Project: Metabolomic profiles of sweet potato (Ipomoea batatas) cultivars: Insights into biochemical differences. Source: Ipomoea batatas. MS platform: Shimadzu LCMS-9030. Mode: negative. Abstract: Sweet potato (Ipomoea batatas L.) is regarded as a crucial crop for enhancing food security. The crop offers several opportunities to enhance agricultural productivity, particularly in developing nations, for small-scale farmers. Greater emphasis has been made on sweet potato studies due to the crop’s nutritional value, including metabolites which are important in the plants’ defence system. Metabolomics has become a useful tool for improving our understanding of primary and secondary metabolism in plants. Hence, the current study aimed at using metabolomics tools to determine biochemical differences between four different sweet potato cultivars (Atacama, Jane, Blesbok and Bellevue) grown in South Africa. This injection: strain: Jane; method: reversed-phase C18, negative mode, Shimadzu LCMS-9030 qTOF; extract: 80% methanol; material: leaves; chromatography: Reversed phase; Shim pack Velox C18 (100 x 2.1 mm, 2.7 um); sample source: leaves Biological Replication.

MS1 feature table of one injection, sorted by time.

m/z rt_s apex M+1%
521.102 204 9.9e2 -
398.110 204 1.6e3 -
478.157 204 1.2e3 -
413.167 204 2.2e3 25
695.185 204 1.9e3 40
385.114 204 3.6e3 -
157.050 204 1.7e3 -
293.124 204 1.3e3 -
459.151 205 2.8e3 -
337.093 205 1.2e3 -
545.145 205 1.5e3 -
409.077 206 1.2e3 -
515.139 206 2.1e3 -
243.171 206 1.6e3 -
505.157 206 2.4e3 -
357.118 206 1.1e3 -
545.133 207 1.8e3 -
737.195 207 1.5e3 -
225.062 207 1.1e3 -
672.194 207 1.0e3 -
501.131 207 1.5e3 -
319.133 207 9.6e2 -
351.130 207 1.1e3 -
423.093 207 2.5e3 -
318.099 207 1.1e3 -
297.062 208 1.5e3 -
689.137 208 9.8e2 -
207.051 208 1.5e3 -
391.068 208 1.1e3 -
455.120 208 1.0e3 -
485.130 208 9.8e2 -
387.125 208 9.7e2 -
549.126 208 1.4e3 -
371.096 208 2.4e3 -
487.125 208 1.9e3 -
467.125 208 1.4e3 -
466.020 209 1.0e3 -
499.109 209 9.6e2 -
651.157 209 9.6e2 -
555.113 209 2.2e3 39
826.221 209 1.1e3 -
515.121 209 2.5e3 40
457.136 210 2.5e3 28
533.260 210 2.1e3 -
839.201 210 1.6e3 -
723.178 210 1.1e3 -
353.693 210 9.7e2 -
658.156 211 1.5e3 -
888.231 211 1.2e3 -
354.054 211 9.7e2 -
675.088 211 1.9e3 38
681.148 211 1.9e3 44
452.006 211 1.6e3 -
354.514 211 1.4e3 -
327.052 211 1.2e3 -
192.059 211 2.4e3 -
659.165 211 1.8e3 47
909.208 211 1.7e3 51
353.787 211 1.3e3 -
353.555 211 1.8e3 -
353.485 211 1.6e3 -
354.326 211 1.5e3 -
708.334 211 1.4e3 -
354.255 211 1.2e3 -
623.149 211 1.1e3 -
355.205 211 1.0e3 -
354.208 211 2.1e3 38
745.138 211 1.8e3 -
353.652 211 1.7e3 -
708.355 211 1.6e3 -
353.946 211 1.5e3 -
353.362 211 1.3e3 -
437.042 211 1.3e3 -
354.390 211 1.3e3 39
354.410 211 1.1e3 -
354.689 211 1.1e3 -
354.484 211 9.6e2 -
751.149 212 2.1e3 -
715.170 212 2.1e3 -
353.657 212 1.8e3 -
387.128 212 1.5e3 -
353.457 212 1.2e3 -
353.417 212 1.1e3 -
354.720 212 1.0e3 -
354.433 212 9.8e2 55
451.061 212 3.5e3 -
461.167 212 2.8e3 -
760.096 212 1.8e3 76
354.232 212 1.7e3 -
708.319 212 1.7e3 -
487.241 212 1.5e3 -
353.678 212 1.2e3 61
353.622 212 1.1e3 -
353.401 212 9.6e2 -
354.302 212 1.4e3 -
354.366 212 1.3e3 -
354.457 212 1.2e3 -
354.277 212 1.3e3 -
354.345 212 1.2e3 -
353.693 213 2.5e3 -
676.147 213 1.7e3 -
353.389 213 1.5e3 -
648.184 213 1.4e3 -
714.173 213 1.0e3 -
734.194 213 1.3e3 -
716.176 213 1.1e3 -
404.150 213 2.8e3 -
505.157 213 2.0e3 -
622.126 213 1.4e3 -
907.193 213 1.1e3 -
733.143 213 1.1e3 -
735.188 213 9.4e2 -
515.138 213 2.9e3 31
663.149 213 1.3e3 -
353.221 213 3.8e3 -
613.136 213 2.4e3 42
473.073 213 1.6e3 -
756.179 213 1.2e3 74
677.150 213 1.0e3 -
599.202 213 9.8e2 -
336.109 214 3.2e3 -
243.171 214 1.7e3 -
659.201 214 1.2e3 -
344.183 214 1.1e3 -
353.566 214 1.1e3 -
707.309 214 1.0e3 -
713.169 214 1.9e3 -
345.119 214 1.3e3 -
509.130 214 1.5e3 -
815.167 214 1.1e3 -
839.221 214 1.1e3 -
505.102 214 1.0e3 -
319.086 214 1.7e3 -
428.148 214 1.1e3 -
313.072 215 2.2e3 -
651.154 215 1.0e3 -
765.189 215 9.8e2 -
881.148 215 9.8e2 -
531.325 215 9.6e2 -
528.054 215 1.8e3 -
294.088 215 1.6e3 -
631.133 215 1.2e3 -
531.835 215 1.1e3 -
547.110 215 3.0e3 -
338.097 215 2.3e3 23
650.153 215 2.1e3 -
629.083 215 1.2e3 -
887.225 215 2.8e3 -
434.606 215 1.8e3 -
652.169 215 1.1e3 -
425.167 216 2.3e3 -
373.131 216 1.1e3 -
686.173 216 1.1e3 -
531.368 216 1.0e3 -
384.101 216 9.8e2 -
529.052 216 9.7e2 -
360.203 216 9.6e2 -
437.146 216 3.5e3 -
391.140 216 2.7e3 23
617.192 216 2.4e3 -
408.166 216 1.3e3 -
627.105 216 1.0e3 -
591.137 216 1.0e3 -
623.317 216 2.9e3 41
891.197 216 1.9e3 -
659.094 216 1.6e3 -
435.101 216 1.6e3 -
639.157 216 1.2e3 -
475.146 216 1.1e3 -
532.653 216 1.1e3 -
345.099 216 1.1e3 -
621.164 216 1.1e3 -
617.118 216 1.1e3 -
548.114 216 1.0e3 -
826.219 216 3.2e3 57
438.142 216 3.2e3 -
585.631 216 1.3e3 -
703.153 216 1.3e3 -
567.092 216 1.1e3 -
732.179 216 9.9e2 -
521.130 216 2.6e3 41
552.181 216 1.4e3 -
471.115 216 1.1e3 -
442.101 216 9.9e2 -
449.105 216 9.8e2 -
263.096 217 3.5e3 18
769.206 217 1.7e3 45
275.075 217 1.3e3 -
805.131 217 1.1e3 -
515.123 217 3.3e3 34
389.089 217 1.7e3 -
531.805 217 1.0e3 -
383.099 217 3.4e3 -
433.097 217 3.0e3 -
246.077 217 2.0e3 -
433.209 217 1.5e3 -
399.130 217 3.1e3 -
532.252 217 2.5e3 -
837.229 217 1.5e3 -
609.145 217 1.5e3 -
